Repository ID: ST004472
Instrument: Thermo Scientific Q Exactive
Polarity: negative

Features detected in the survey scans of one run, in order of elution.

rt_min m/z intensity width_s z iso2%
15.28 895.016 6.0e5 6 - -
15.28 143.107 5.2e5 2 - -
15.28 603.971 4.7e5 5 - -
15.28 322.000 4.6e5 2 - -
15.28 487.001 3.9e5 3 - -
15.28 735.005 2.7e5 2 - -
15.28 568.008 6.3e5 6 - -
15.28 404.003 5.9e5 6 - -
15.28 739.499 5.9e5 3 - -
15.28 659.000 3.8e5 4 - -
15.28 768.481 2.2e5 2 - -
15.28 305.856 1.3e5 6 - -
15.29 873.983 4.5e5 3 - -
15.29 918.978 3.1e5 4 - -
15.29 534.492 2.7e5 4 - -
15.29 226.027 2.7e5 1 - -
15.29 987.011 2.3e5 4 - -
15.29 528.985 1.3e5 3 - -
15.29 141.965 5.8e5 2 - -
15.29 313.103 4.8e5 5 - -
15.29 404.997 3.4e5 5 - -
15.29 322.995 3.3e5 3 - -
15.29 940.010 2.2e5 3 - -
15.30 836.976 4.2e5 4 - -
15.30 698.999 4.0e5 2 - -
15.30 569.005 3.9e5 2 - -
15.30 417.321 3.2e5 22 - -
15.30 594.988 3.0e5 4 - -
15.30 605.015 2.8e5 3 - -
15.30 511.025 1.3e5 5 - -
15.30 781.000 1.2e5 4 - -
15.31 657.497 5.7e5 5 - -
15.31 778.990 4.6e5 6 - -
15.31 754.973 3.7e5 5 - -
15.31 832.981 3.4e5 2 - -
15.31 97.026 2.4e5 2 - -
15.31 282.974 2.2e5 2 - -
15.31 779.960 1.9e5 3 - -
15.31 471.007 1.2e5 7 - -
15.31 850.484 1.2e5 2 - -
15.31 554.012 1.1e5 5 - -
15.31 575.493 4.9e5 4 - -
15.31 627.975 4.6e5 2 - -
15.31 709.978 4.2e5 5 2 -
15.31 668.976 4.0e5 7 - -
15.31 776.007 3.0e5 2 - -
15.31 751.480 2.1e5 3 - -
15.32 387.275 9.0e5 2 - -
15.32 533.991 6.8e5 6 - -
15.32 614.985 6.2e5 7 - -
15.32 750.979 5.9e5 2 - -
15.32 672.969 4.3e5 6 - -
15.32 590.966 4.0e5 5 - -
15.32 791.980 3.5e5 2 2 -
15.32 155.032 3.3e5 9 - -
15.32 553.987 2.9e5 4 - -
15.32 860.993 2.8e5 3 - -
15.32 550.623 2.7e5 1 - -
15.32 673.027 2.6e5 13 - -
15.32 576.997 2.3e5 5 - -
15.32 694.004 1.8e5 4 - -
15.32 861.961 1.7e5 3 - -
15.32 494.994 1.1e5 9 - -
15.32 586.973 3.4e5 3 - -
15.32 265.016 2.1e5 4 - -
15.32 645.474 1.9e5 2 - -
15.33 844.962 3.8e5 5 - -
15.33 158.988 3.6e5 48 - -
15.33 524.994 2.7e5 5 - -
15.33 101.060 2.7e5 41 - -
15.33 696.988 5.7e5 7 - -
15.33 442.992 4.8e5 8 - -
15.33 347.020 3.7e5 7 - -
15.33 429.023 2.8e5 4 - -
15.33 740.976 2.0e5 4 - -
15.33 113.993 1.7e5 3 - -
15.33 635.990 1.6e5 5 - -
15.33 345.220 1.4e5 5 - -
15.34 926.964 5.1e5 4 - -
15.34 365.963 3.7e5 9 - -
15.34 307.997 2.8e5 4 - -
15.34 562.970 2.3e5 4 - -
15.34 100.009 1.8e5 16 - -
15.34 304.858 8.7e5 2 - -
15.34 182.012 4.6e5 14 - -
15.34 143.107 3.6e5 159 - -
15.34 283.961 3.6e5 17 - -
15.34 157.994 2.0e5 3 - -
15.34 258.047 1.8e5 2 - -
15.34 551.446 1.4e5 2 - -
15.34 526.987 1.3e5 2 - -
15.35 200.954 9.0e5 22 - -
15.35 142.996 6.7e5 24 - -
15.35 360.989 6.6e5 8 - -
15.35 680.956 4.0e5 7 - -
15.35 468.711 2.6e5 2 - -
15.35 658.974 2.1e5 5 - -
15.35 375.178 1.6e5 2 - -
15.35 330.999 1.4e5 3 - -
15.35 223.123 7.6e5 5 - -
